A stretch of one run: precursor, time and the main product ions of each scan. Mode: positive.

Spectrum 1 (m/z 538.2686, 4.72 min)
strong (>30%): 148.007
medium (5-30%): 107.091 130.054 136.075 137.063 138.098 177.054 180.104 184.077 395.252 413.267 414.267 484.245 485.251 502.256 503.268 520.246 521.267 536.228 536.342
weak (<5%): 85.038 128.019 145.100 185.130 272.077 337.262 377.236 396.231

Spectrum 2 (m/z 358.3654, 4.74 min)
strong (>30%): 358.367
medium (5-30%): 184.206 202.216 203.219
weak (<5%): 93.076 95.057 97.106 100.076 105.074 108.095 119.059 127.013 127.079 131.093 144.092 156.094 172.086 173.141 180.102 182.196 185.135 189.159 200.206 224.063 229.050 272.960 276.013 288.066

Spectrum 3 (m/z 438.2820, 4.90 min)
strong (>30%): 123.048 277.180 438.283
medium (5-30%): 85.035 107.087 111.051 124.050 144.086 144.108 145.110 149.062 149.098 159.116 163.076 175.114 177.056 177.089 180.107 185.108 185.164 187.094 249.185 250.191 278.186 313.109 369.195 379.210 384.118

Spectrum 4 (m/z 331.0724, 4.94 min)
strong (>30%): 228.046
medium (5-30%): 81.075 121.090 123.084 123.121 130.068 133.102 135.124 145.032 166.062 168.078 180.883 182.061 183.126 194.059 213.025 229.035 242.073 283.032 287.056 287.172 289.246 315.047
weak (<5%): 110.072 122.042 151.063 266.190 279.104

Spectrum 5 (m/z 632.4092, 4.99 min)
strong (>30%): 355.263 373.271 431.273
medium (5-30%): 159.118 177.056 225.107 235.170 247.169 313.149 313.216 319.236 337.255 356.266 357.272 374.276 417.225 432.279 447.240 449.283 465.250 632.414
weak (<5%): 161.135 221.085 245.152 373.223 391.284 433.278 435.249

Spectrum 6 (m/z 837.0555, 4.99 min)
strong (>30%): 431.275
medium (5-30%): 355.261 373.273 426.319 432.278 632.412 632.912
weak (<5%): 374.275 391.281 427.324 449.285 633.415 837.055

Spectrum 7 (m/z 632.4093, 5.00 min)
strong (>30%): 355.264 373.270 431.274
medium (5-30%): 120.084 132.109 133.107 135.119 177.054 201.164 217.151 229.155 309.141 311.214 313.173 337.244 356.263 371.252 374.250 374.280 432.269 465.257 483.261 484.272 536.235 554.206 629.325 630.336 632.411

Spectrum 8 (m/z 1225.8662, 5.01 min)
strong (>30%): 373.274 391.282 817.582 818.587
medium (5-30%): 355.264 374.281 392.288 393.287 409.289 410.293 819.579
weak (<5%): 347.138 356.263 371.250 373.225 375.284 395.293 405.284 407.276 431.286 432.273 593.280 789.413 799.578 815.372 816.580 839.593 989.062

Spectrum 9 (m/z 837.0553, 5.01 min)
strong (>30%): 431.276
medium (5-30%): 355.262 373.272 426.322 432.279
weak (<5%): 391.280 429.260 449.281 632.908

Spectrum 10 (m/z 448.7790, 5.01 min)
strong (>30%): 159.117 355.266 429.227 447.238
medium (5-30%): 105.073 131.085 135.120 136.065 147.119 149.133 161.136 163.112 176.109 177.058 185.137 193.123 199.153 200.153 207.135 337.251 343.278 356.272 373.275 374.284 395.296 429.306 430.235 446.779

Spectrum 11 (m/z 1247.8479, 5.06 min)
strong (>30%): 431.274
medium (5-30%): 429.255 432.279 837.545 839.567 840.565
weak (<5%): 373.270 374.278 391.281 433.278 447.271 449.283 838.551 841.566

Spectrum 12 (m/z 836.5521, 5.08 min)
strong (>30%): 429.259 431.273 447.274
medium (5-30%): 355.261 356.262 373.272 389.268 425.304 430.265 432.277 448.271
weak (<5%): 177.054 354.236 374.276 390.269 391.271 413.198 424.305 426.308 427.263 428.280 429.179 430.186 431.174 433.238 433.279 449.289 473.246

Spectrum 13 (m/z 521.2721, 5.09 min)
strong (>30%): 148.006 197.128 227.153 328.201 397.268 486.264
medium (5-30%): 95.090 107.093 120.088 157.083 169.134 170.096 177.131 197.108 198.126 199.083 200.142 213.165 280.166 284.173 355.257 379.254 399.244 429.254 465.277 487.263 504.280 519.365

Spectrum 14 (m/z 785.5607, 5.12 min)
strong (>30%): 361.285 379.295
medium (5-30%): 344.265 362.282 380.302 431.269
weak (<5%): 152.070 201.130 219.101 282.138 303.168 307.231 355.261 373.277 379.215 381.193 381.301 387.216 417.248 427.262 464.288 481.153 556.255 572.227 619.274 697.282 783.302 783.482

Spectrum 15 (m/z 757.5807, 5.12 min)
strong (>30%): 361.282 379.292
medium (5-30%): 123.050 126.043 177.057 344.255 353.230 362.284 365.315 371.246 380.299 401.276 452.761 528.243 538.249 544.254
weak (<5%): 129.105 244.144 253.115 263.199 291.177 356.258 365.160 382.234 432.652 523.304 710.122 753.452

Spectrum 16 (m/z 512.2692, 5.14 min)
strong (>30%): 302.136 415.217 447.239 512.270
medium (5-30%): 93.077 112.119 149.096 161.133 210.143 220.146 231.176 256.133 259.176 283.137 303.141 337.250 352.230 355.264 364.224 369.213 409.174 414.272 416.221 429.227 431.271 448.244 465.247 493.337

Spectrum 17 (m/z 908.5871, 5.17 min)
strong (>30%): 464.281 482.293 500.300
medium (5-30%): 465.285 466.282 483.297 501.305
weak (<5%): 339.266 431.274 480.273 484.289 502.301 538.250

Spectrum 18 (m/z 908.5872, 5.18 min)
strong (>30%): 464.281
medium (5-30%): 465.284 466.286 482.293 483.297 500.300 501.305
weak (<5%): 126.028 339.265 431.272 432.274 502.302 538.249

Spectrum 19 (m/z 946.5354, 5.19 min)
strong (>30%): 538.247 539.251 556.264
medium (5-30%): 355.261 522.262 536.228 540.253 557.273 558.268 943.986 944.982 946.529
weak (<5%): 149.059 149.138 177.059 357.283 391.291 413.307 431.280 464.303 485.256 516.288 537.318 541.282 554.254 556.194 722.436 764.503

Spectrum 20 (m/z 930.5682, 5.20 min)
strong (>30%): 522.283 523.283
medium (5-30%): 148.008 177.057 187.155 210.086 227.100 261.171 274.165 356.273 379.284 397.269 410.250 431.183 431.271 438.279 464.284 466.284 504.267 519.292 519.327 524.283 526.301 538.307 540.277 544.267 545.284 556.252

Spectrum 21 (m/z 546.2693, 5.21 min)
strong (>30%): 305.209 466.314 467.316
medium (5-30%): 85.033 123.046 144.103 233.152 277.217 278.219 306.213 407.241 468.324 544.266
weak (<5%): 109.104 111.049 116.077 147.050 163.081 180.105 259.181 307.218 323.218 371.227 383.147 408.250 527.310 543.304 546.268

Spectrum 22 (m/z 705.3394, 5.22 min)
strong (>30%): 208.062 337.253 462.267
medium (5-30%): 120.094 136.072 147.058 161.138 162.058 163.056 190.057 209.133 225.169 298.063 319.241 338.244 340.157 348.146 352.154 353.228 429.151 447.141 463.267 464.271 480.282 534.216 541.257 556.250 588.251

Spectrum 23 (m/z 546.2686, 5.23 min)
strong (>30%): 123.048 305.209 466.313 467.321 544.261
medium (5-30%): 85.035 109.106 124.045 124.078 147.044 159.121 179.104 187.144 253.186 265.141 267.159 277.214 306.217 371.224 383.139 385.206 407.242 468.315 529.338 544.326 546.270
weak (<5%): 278.219 384.149

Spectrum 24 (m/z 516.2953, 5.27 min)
strong (>30%): 126.027 130.103 135.121 159.119 161.140 173.132 184.077 215.172 227.176 242.168 255.171 319.239 335.258 337.249 353.198 356.098 431.256 447.239 464.285 465.286 513.321 514.286
medium (5-30%): 110.075 175.148 195.101 230.161 255.211 273.190

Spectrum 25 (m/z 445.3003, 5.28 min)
strong (>30%): 427.243 445.303
medium (5-30%): 105.073 133.105 142.938 143.090 153.104 176.143 177.129 181.093 189.129 216.106 247.083 251.087 251.169 275.204 280.185 355.267 356.070 428.240 429.220
weak (<5%): 187.149 215.006 233.150 239.134 243.024 263.238 275.234

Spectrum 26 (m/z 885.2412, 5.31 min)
strong (>30%): 885.239
medium (5-30%): 147.043 160.128 167.068 177.055 237.083 279.227 306.173 343.082 355.246 357.267 463.263 473.329 475.161 579.318 598.148 833.750
weak (<5%): 178.059 263.221 291.134 298.098 313.264 327.108 409.179 422.216 497.270 528.292 779.031

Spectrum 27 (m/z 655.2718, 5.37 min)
strong (>30%): 655.275
medium (5-30%): 177.056 355.266 536.237
weak (<5%): 107.054 170.101 173.095 180.102 202.081 213.154 247.200 301.217 356.267 387.063 396.303 420.167 429.230 431.277 465.250 481.259 501.488 527.189 554.240 572.261 596.271 635.436 638.372 639.170

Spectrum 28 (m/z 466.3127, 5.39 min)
strong (>30%): 85.033 123.047 305.209 466.312
medium (5-30%): 124.051 144.104 149.063 163.078 177.093 277.216 287.203 306.214 355.261 407.242
weak (<5%): 129.082 135.119 138.063 147.046 151.080 165.091 235.155 278.218 323.212 408.245 429.252 445.223 447.240 463.234

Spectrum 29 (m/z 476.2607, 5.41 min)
strong (>30%): 355.258 356.265 447.241 465.248
medium (5-30%): 119.089 145.062 149.101 159.123 161.133 163.146 165.127 171.116 186.086 213.168 240.181 275.191 335.243 337.247 353.234 373.276 389.274 394.266 431.252 432.280 445.213 451.220 466.263 469.233

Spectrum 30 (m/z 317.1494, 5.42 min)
strong (>30%): 180.103 242.072
medium (5-30%): 120.084 131.085 138.094 181.105 206.050 210.042 224.060 258.065
weak (<5%): 116.069 123.056 134.029 147.043 154.064 171.122 177.015 180.058 188.060 202.051 204.932 211.030 216.137 225.059 240.062 247.066 277.098 282.044

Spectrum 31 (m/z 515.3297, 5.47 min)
strong (>30%): 515.333
medium (5-30%): 123.084 126.027 142.938 145.105 149.134 157.101 159.116 177.051 184.060 185.079 208.063 209.132 225.109 254.196 255.176 295.206 319.235 355.255 393.129 431.252 449.249 467.264 490.231 497.308 512.342 513.288 513.328

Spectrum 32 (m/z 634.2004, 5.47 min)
strong (>30%): 536.234
medium (5-30%): 142.945 148.005 191.145 228.059 231.176 299.138 301.119 310.115 331.083 337.268 365.150 393.238 395.268 401.197 501.228 502.260 504.271 518.219 520.261 521.275 534.221 537.235 538.226 552.246 554.247 556.260 557.255

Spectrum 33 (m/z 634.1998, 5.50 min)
strong (>30%): 536.234
medium (5-30%): 107.091 132.016 148.007 199.147 223.077 395.253 436.078 453.181 502.273 518.245 520.264 527.213 534.223 535.225 537.235 538.232 539.248 552.240 554.243 555.260
weak (<5%): 119.089 143.087 145.035 197.134 231.981 357.279 547.330

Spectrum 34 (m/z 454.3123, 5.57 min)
strong (>30%): 413.237 431.248 449.258
medium (5-30%): 119.089 131.088 133.105 135.119 147.117 149.137 161.133 163.153 171.121 175.148 177.127 177.163 189.162 195.141 201.164 215.177 221.153 275.201 357.277 395.225 396.229 414.237 432.248 450.260 451.262

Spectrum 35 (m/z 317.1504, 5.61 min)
strong (>30%): 180.103
medium (5-30%): 138.094 181.107 204.033 222.043 224.059 240.055 242.070 258.063
weak (<5%): 120.084 121.093 124.080 206.052 207.057 241.059

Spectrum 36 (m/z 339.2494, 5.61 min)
strong (>30%): 180.103 242.070
medium (5-30%): 120.085 121.091 138.093 181.108 196.064 204.034 206.049 214.074 222.044 224.061 240.053 258.064
weak (<5%): 107.079 124.079 136.115 162.094 178.059 182.107 198.080 207.050 216.092 228.052 241.056 243.074 329.119 331.132

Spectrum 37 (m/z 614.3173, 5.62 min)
strong (>30%): 180.103 303.169 313.151 315.166 325.151
medium (5-30%): 181.105 202.085 304.172 305.184 314.155 326.156 327.168 365.136 492.246
weak (<5%): 208.061 281.162 316.170 454.200 462.265 470.264 508.211 510.221 520.273

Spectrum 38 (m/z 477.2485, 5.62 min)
strong (>30%): 180.102 449.256
medium (5-30%): 123.047 145.105 149.093 149.134 164.082 181.101 182.080 189.124 190.169 243.111 245.176 303.111 303.143 329.116 335.183 348.134 349.128 353.200 355.214 357.288 365.137 367.146 411.973 413.241 431.241 450.265

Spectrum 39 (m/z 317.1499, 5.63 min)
strong (>30%): 180.103
medium (5-30%): 138.095 181.105 206.048 222.045 224.059 240.054 242.068 258.063
weak (<5%): 96.086 108.085 120.085 121.091 124.079 196.067 204.035 216.093 240.025 243.076 254.071 263.070

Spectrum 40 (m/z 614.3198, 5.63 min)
strong (>30%): 180.103 313.151 315.168 325.151
medium (5-30%): 181.107 202.084 303.167 305.187 314.154 326.151 327.165 462.268 520.269
weak (<5%): 304.170 316.171 328.167 463.267 480.274 481.271 492.244 498.283 502.262 508.202 510.232 516.294 536.243 596.334

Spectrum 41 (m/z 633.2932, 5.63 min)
strong (>30%): 180.102 365.140 367.156 536.229
medium (5-30%): 121.089 181.116 303.167 329.116 331.142 341.128 347.123 348.129 349.147 366.144 368.157 377.139 385.147 390.158 401.142 454.194 455.207 502.252 508.214 510.238 520.269 537.245 554.240 633.295

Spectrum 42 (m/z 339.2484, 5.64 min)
strong (>30%): 180.103 242.070
medium (5-30%): 120.084 121.090 138.095 181.108 206.050 214.074 222.044 224.059 240.054 241.058 243.072 258.064
weak (<5%): 96.086 106.070 124.078 134.099 162.092 170.051 188.062 196.065 204.032 216.086 225.060 259.065 329.116 331.125

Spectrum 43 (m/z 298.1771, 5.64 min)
strong (>30%): 166.089 180.103
medium (5-30%): 108.084 120.085 124.078 125.084 126.096 133.102 138.097 167.092 168.106 181.105 285.159
weak (<5%): 94.068 106.072 107.086 110.064 119.089 120.046 145.106 164.073 173.134 182.109 188.975 229.057 232.131 245.095 287.123

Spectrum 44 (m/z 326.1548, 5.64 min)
strong (>30%): 180.102
medium (5-30%): 100.118 123.122 179.095 181.107 242.070
weak (<5%): 90.922 99.048 122.097 144.109 149.013 169.108 189.150 211.063 215.017 224.053 240.023 240.057 242.034 261.176 267.152 276.161 285.098 303.171 309.680 310.051 313.143 315.196

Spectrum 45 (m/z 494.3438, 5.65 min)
strong (>30%): 85.034 123.048 180.101 333.240 494.344
medium (5-30%): 107.092 124.050 137.059 144.102 149.064 149.098 151.080 163.078 177.090 189.131 191.110 229.122 305.243 306.253 334.242 336.193 349.137 355.169 365.134 367.147 379.310 413.274 435.273

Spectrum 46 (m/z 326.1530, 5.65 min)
strong (>30%): 180.103
medium (5-30%): 100.118 119.085 124.077 133.105 138.095 181.107 206.049 238.111 240.053 242.071 258.066
weak (<5%): 97.088 105.072 110.036 110.064 117.074 125.098 135.099 136.118 144.101 149.012 156.099 199.996 204.028 224.058 272.088 276.168

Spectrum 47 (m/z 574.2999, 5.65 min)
strong (>30%): 333.241 494.343
medium (5-30%): 85.034 123.047 137.063 180.104 305.245 334.248 435.276 436.273 495.349 496.353
weak (<5%): 86.033 111.047 125.048 144.103 163.077 209.128 223.200 347.127 385.159 403.061 413.317 416.257 417.248 494.172 502.331 523.273

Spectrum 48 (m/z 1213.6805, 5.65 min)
strong (>30%): 617.330 618.331 619.344
medium (5-30%): 615.314 616.316 620.348
weak (<5%): 305.185 315.167 595.348 621.350

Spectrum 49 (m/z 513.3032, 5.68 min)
strong (>30%): 180.103
medium (5-30%): 124.082 181.107 206.054 225.110 242.069 258.065 303.168 329.111 331.130 347.124 349.144 365.133 367.153 368.161 392.120 413.207 429.233 465.247 510.255
weak (<5%): 224.059 257.170 300.120 304.165 393.119 447.269 511.302 511.328

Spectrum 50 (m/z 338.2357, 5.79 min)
strong (>30%): 107.094 160.121 164.045 173.044 179.100 180.102 192.034 212.142 214.075 224.062 227.146 228.049 233.125 240.054 242.070 247.095 265.194 310.163 331.129 335.186 338.237
medium (5-30%): 119.023 178.049 185.034 204.039 219.092 221.103 327.105

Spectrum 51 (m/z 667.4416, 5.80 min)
strong (>30%): 353.199 371.208
medium (5-30%): 335.193 337.230 354.201 372.212
weak (<5%): 180.099 338.237 351.217 354.157 355.202 373.210

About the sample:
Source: Mus musculus
Acquired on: maXis 4G
Study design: Mice were gavaged with vehicle or bile acids (glycocholic, taurocholic, a mix of novel phenylalanocholic, leucocholic and tyrosocholic acids, and PLT). Feces, blood and gut and liver tissues were sampled to follow bile acid metabolism and distribution.
Extract: methanol-water (7:3)
Material: feces
Treatment: taurocholic acid gavage
Time: time point 2
Data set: Bile acids gavage experiment
Accession: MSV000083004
